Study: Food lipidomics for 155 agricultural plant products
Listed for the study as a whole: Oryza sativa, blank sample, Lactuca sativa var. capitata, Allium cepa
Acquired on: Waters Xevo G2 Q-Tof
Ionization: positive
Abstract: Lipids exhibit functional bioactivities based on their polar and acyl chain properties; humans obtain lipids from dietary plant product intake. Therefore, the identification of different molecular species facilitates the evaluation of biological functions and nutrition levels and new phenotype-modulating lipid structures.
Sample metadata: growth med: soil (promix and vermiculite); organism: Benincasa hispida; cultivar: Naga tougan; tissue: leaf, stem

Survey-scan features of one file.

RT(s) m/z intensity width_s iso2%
488 696.7072 1.1e3 7 -
488 782.7366 8.8e2 7 -
488 964.8127 6.8e2 4 -
489 894.5403 6.6e2 6 -
489 963.8241 6.2e2 11 -
489 1240.9798 4.7e2 3 -
489 781.7588 4.1e2 7 -
489 795.7231 3.5e2 4 -
490 149.9322 1.0e3 16 -
490 188.9611 9.9e2 7 -
490 171.1513 6.5e2 23 -
490 757.5741 5.8e2 3 -
490 809.7413 5.3e2 16 -
490 826.8000 4.4e2 7 -
490 754.7989 4.2e2 6 -
490 966.8674 3.2e2 11 -
491 1023.8843 7.5e2 8 -
491 716.7016 6.4e2 6 -
491 671.4648 6.1e2 15 -
491 725.7667 6.0e2 6 -
491 391.2673 5.4e2 6 -
491 767.6560 5.4e2 8 -
491 1070.3398 4.7e2 7 -
491 782.5586 3.6e2 6 -
492 739.7725 1.7e3 6 -
492 721.7036 1.6e3 4 -
492 849.7739 1.0e3 7 -
492 758.5671 9.2e2 9 -
492 1022.8829 6.1e2 8 -
492 279.1590 3.2e2 7 -
493 962.8489 7.8e2 8 -
493 756.5404 7.5e2 13 -
493 890.0349 5.5e2 4 -
493 338.3427 3.7e2 11 -
494 878.7052 1.0e3 8 -
494 111.0895 9.9e2 9 -
494 958.8443 5.4e2 9 -
494 948.8095 3.9e2 7 -
494 535.4220 3.9e2 19 -
494 856.7494 3.6e2 8 -
494 894.7232 3.5e2 8 -
496 886.7873 1.8e3 11 -
496 928.8165 1.7e3 13 -
496 1002.8695 1.1e3 6 -
496 693.4544 4.4e2 14 -
496 974.8662 3.9e2 5 -
496 137.1078 3.6e2 29 -
497 960.8312 5.7e2 9 -
497 792.5585 5.3e2 15 -
497 835.7416 4.0e2 6 -
497 974.8223 3.8e2 7 -
498 919.7145 1.5e3 10 -
498 1028.8775 1.5e3 10 -
498 912.7757 7.9e2 10 -
498 710.7056 5.6e2 5 -
498 986.8114 3.4e2 7 -
500 912.8030 1.6e3 10 -
500 954.8034 1.1e3 12 -
500 831.7380 4.1e2 12 -
500 971.8442 3.7e2 5 -
500 882.7513 3.6e2 10 -
501 954.8381 1.6e3 11 -
501 860.7853 9.0e2 13 -
501 834.7411 8.4e2 10 -
501 714.5064 6.1e2 13 -
501 679.6232 5.4e2 6 -
501 956.8331 5.4e2 9 -
502 972.8083 7.7e2 11 -
502 955.8540 7.4e2 9 -
502 713.6486 7.0e2 5 -
502 758.5549 6.9e2 23 -
502 861.7690 5.0e2 19 -
502 716.5191 4.6e2 13 -
502 149.9253 4.5e2 12 -
502 710.4787 3.6e2 15 -
502 798.7485 3.3e2 6 -
504 708.7343 1.3e3 7 -
504 913.8083 1.2e3 2 -
504 1012.8822 5.3e2 10 -
504 715.6698 4.7e2 6 -
504 894.5359 8.9e2 5 -
504 824.7647 7.3e2 9 -
504 972.8494 6.6e2 5 -
504 207.1578 3.8e2 20 -
505 793.7681 1.2e3 8 -
505 149.0240 8.7e2 8 -
505 762.7053 4.5e2 10 -
506 965.8345 8.3e2 10 -
506 936.7772 4.6e2 7 -
507 1204.3284 1.2e3 4 -
507 479.4815 1.1e3 6 -
507 966.8590 1.0e3 6 -
507 824.7464 8.2e2 6 -
507 758.5668 7.2e2 7 -
507 1205.3154 6.4e2 4 -
507 1203.3438 6.3e2 6 -
507 114.0938 6.0e2 17 -
507 155.1186 5.0e2 8 -
507 780.5447 4.6e2 6 -
507 953.8422 4.6e2 5 -
507 1065.9087 4.3e2 5 -
507 868.8277 4.0e2 6 -
507 781.7957 3.6e2 8 -
507 139.1226 3.2e2 5 -
507 158.1568 3.2e2 13 -
508 860.7508 9.7e2 5 -
508 967.8427 6.2e2 6 -
508 753.7684 5.3e2 7 -
508 978.8341 4.8e2 6 -
508 1064.8900 3.9e2 9 -
508 1036.8844 8.8e2 6 -
508 780.7684 7.5e2 6 -
508 952.8182 5.9e2 6 -
508 183.1504 5.2e2 8 -
508 865.7827 4.1e2 6 -
508 675.7031 3.9e2 4 -
509 190.9599 9.6e2 17 -
509 479.4660 4.8e2 4 -
509 823.7458 1.1e3 9 -
509 811.7499 7.9e2 10 -
509 852.7910 5.6e2 3 -
509 188.9613 5.6e2 9 -
509 338.3391 4.0e2 16 -
510 964.8471 1.0e3 6 -
510 128.1100 7.2e2 18 -
510 853.7300 1.2e3 7 -
510 854.7171 8.8e2 5 -
510 149.0205 5.5e2 3 -
510 129.1032 5.1e2 8 -
510 738.7334 4.9e2 14 -
510 1143.3638 4.2e2 5 -
510 855.7312 3.6e2 5 -
511 451.4491 1.1e3 6 -
511 893.5340 9.7e2 8 -
511 912.7920 8.7e2 10 -
511 862.7838 8.6e2 9 -
511 869.6907 5.3e2 8 -
511 905.8291 3.5e2 14 -
512 810.7492 1.5e3 15 -
512 872.5809 1.5e3 30 -
512 840.7879 7.5e2 5 -
512 758.5555 6.9e2 6 -
512 689.5020 3.8e2 16 -
514 851.7875 1.8e3 9 -
514 991.8666 1.6e3 8 -
514 990.8647 1.6e3 7 -
514 888.7987 1.3e3 8 -
514 878.8085 1.2e3 7 -
514 183.1414 7.7e2 8 -
514 930.7927 7.2e2 7 -
514 1004.8505 3.7e2 10 -
515 766.8002 1.1e3 10 -
515 991.8541 9.4e2 8 -
515 930.8223 9.4e2 11 -
515 545.5067 6.3e2 8 -
515 1004.8870 6.3e2 8 -
515 729.6756 6.1e2 7 -
515 948.8172 5.3e2 9 -
515 853.7862 4.2e2 11 -
516 690.5013 8.9e2 33 -
516 831.7154 8.4e2 8 -
516 714.4983 6.5e2 13 -
516 831.7389 5.9e2 13 -
516 727.6709 5.8e2 5 -
516 712.4780 5.8e2 14 -
516 980.8514 3.6e2 10 -
516 838.7728 3.4e2 12 -
516 972.8249 3.3e2 10 -
518 836.7584 1.3e3 8 -
518 1016.8806 1.3e3 10 -
518 872.5634 1.2e3 13 -
518 710.4721 4.5e2 12 -
519 906.7542 1.8e3 8 -
519 710.6829 8.1e2 11 -
519 465.4939 6.0e2 6 -
519 959.8318 5.4e2 8 -
519 739.7617 4.7e2 7 -
519 716.5123 4.6e2 15 -
519 207.1597 4.6e2 10 -
519 438.4795 4.1e2 5 -
519 750.7555 4.0e2 11 -
520 673.5920 1.1e3 7 -
520 149.0265 6.7e2 15 -
520 750.7081 6.4e2 5 -
520 1030.9000 5.6e2 11 -
520 738.7760 5.5e2 5 -
520 996.8581 5.2e2 8 -
520 756.5407 5.0e2 15 -
520 830.7325 4.2e2 12 -
520 832.7442 3.4e2 12 -
521 906.7683 1.5e3 7 -
521 914.8169 1.2e3 11 -
521 1017.8904 8.4e2 6 -
521 688.4966 7.3e2 8 -
521 922.7360 6.1e2 11 -
521 893.5177 5.7e2 6 -
523 970.8395 1.4e3 6 -
523 970.8868 4.6e2 6 -
523 967.8183 4.5e2 10 -
523 842.7501 3.4e2 4 -
